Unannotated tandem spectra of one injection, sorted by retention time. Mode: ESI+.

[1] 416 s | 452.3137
strong (>30%): 280.300 390.297
medium (5-30%): 281.305 166.054 298.307 391.311 123.116 173.130 207.138 199.150 171.116
weak (<5%): 120.081 208.125 286.996 339.275 379.327 452.309 222.982 159.116 304.254 433.261 163.148 261.023 378.281 97.102 310.840 449.114 137.136

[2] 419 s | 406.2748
strong (>30%): 406.273 342.276
medium (5-30%): 344.293 343.281 391.250 192.135 258.182
weak (<5%): 286.212 136.073 272.199 105.039 126.019 122.059 345.296 150.089 315.259 392.245 393.249 164.104 232.167 204.136 220.127 218.146 233.171 109.045 166.083 122.097 108.043

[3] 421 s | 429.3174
strong (>30%): 429.316
medium (5-30%): 149.095 427.329 115.035 175.148 382.304 156.140 159.119 131.064 93.071 383.331 324.324 189.163 413.235 100.055 341.200 203.140 91.060 133.098 252.181 120.078 126.100 410.310 354.318 337.215
weak (<5%): 297.277 351.304 427.485

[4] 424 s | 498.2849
strong (>30%): 211.133 197.118 498.284
medium (5-30%): 212.137 198.121 210.126
weak (<5%): 196.111 483.261 213.140 466.259

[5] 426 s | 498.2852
strong (>30%): 211.133 197.118 498.285
medium (5-30%): 212.137 210.128 198.119 196.110
weak (<5%): 213.145 483.260 466.273 495.345 327.289 372.186 159.065 496.342 155.010 484.260 224.878 191.092 130.041

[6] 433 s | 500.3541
strong (>30%): 500.354
medium (5-30%): 440.351 482.341 278.031 250.055
weak (<5%): 497.351 438.267 197.116 182.999 206.054 240.014 194.101 292.066 158.061 263.204 464.329 192.078 261.178 217.019 238.245 269.300 445.265 102.057 211.140 218.070 364.342 295.100 202.074

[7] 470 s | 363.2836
strong (>30%): 140.985 166.999 185.009 174.989 363.284 223.025 154.998 163.005 169.013 153.990 157.017 191.001 183.029 168.993 130.998 164.998 161.010 142.978 142.999 209.008 170.993 211.021 197.010 177.017
medium (5-30%): 189.005 158.994 122.974 201.004

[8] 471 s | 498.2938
strong (>30%): 498.292
medium (5-30%): 323.346 155.011 343.187 188.070 341.356 495.334 351.230 324.194 98.984 495.376 322.358
weak (<5%): 252.183 496.367 190.115 356.336 205.060 119.083 142.035 324.351 357.246 441.805 188.094 153.041 208.040 463.380 122.085 137.079

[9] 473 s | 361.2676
strong (>30%): 140.984 185.010 167.000 130.999 157.014 189.004 174.989 153.992 149.008 154.999 191.004
medium (5-30%): 182.994 187.000 199.025 142.996 177.017 223.023 151.004 191.033 170.994 168.977 200.966 183.027 142.977 203.019 158.993 201.005 148.988

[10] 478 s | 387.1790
strong (>30%): 174.988 140.985 189.006 209.011 190.998 169.014 215.021 167.000 157.012 130.998
medium (5-30%): 183.031 185.007 170.993 187.004 199.023 142.979 153.993 148.989 369.205 211.015 161.010 176.985 190.006 156.977 213.032 158.995 116.983 154.996

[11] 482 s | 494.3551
strong (>30%): 322.342
medium (5-30%): 323.347 340.353 494.355 420.317 155.011 476.352 98.983
weak (<5%): 341.361 199.033 492.379 220.117 149.133 233.157 343.817 259.127 421.312 133.095 190.028 473.800 125.094 237.049 317.251 117.056 113.058 139.970 162.038 438.262

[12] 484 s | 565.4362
strong (>30%): 565.435
medium (5-30%): 293.203 295.224 442.329 351.176 563.396 166.090 282.276 318.816 407.398 205.993 453.159 144.065 547.296 243.166
weak (<5%): 355.205 152.061 507.266 554.345 562.501 353.703 136.985 181.060 547.354 176.111 409.211 419.042 225.040

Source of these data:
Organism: Mus musculus
Mass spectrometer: impact
Method: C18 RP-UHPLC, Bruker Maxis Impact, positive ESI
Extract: methanol-water (1:1)
Material: caecum tissue
Health: healthy
Project: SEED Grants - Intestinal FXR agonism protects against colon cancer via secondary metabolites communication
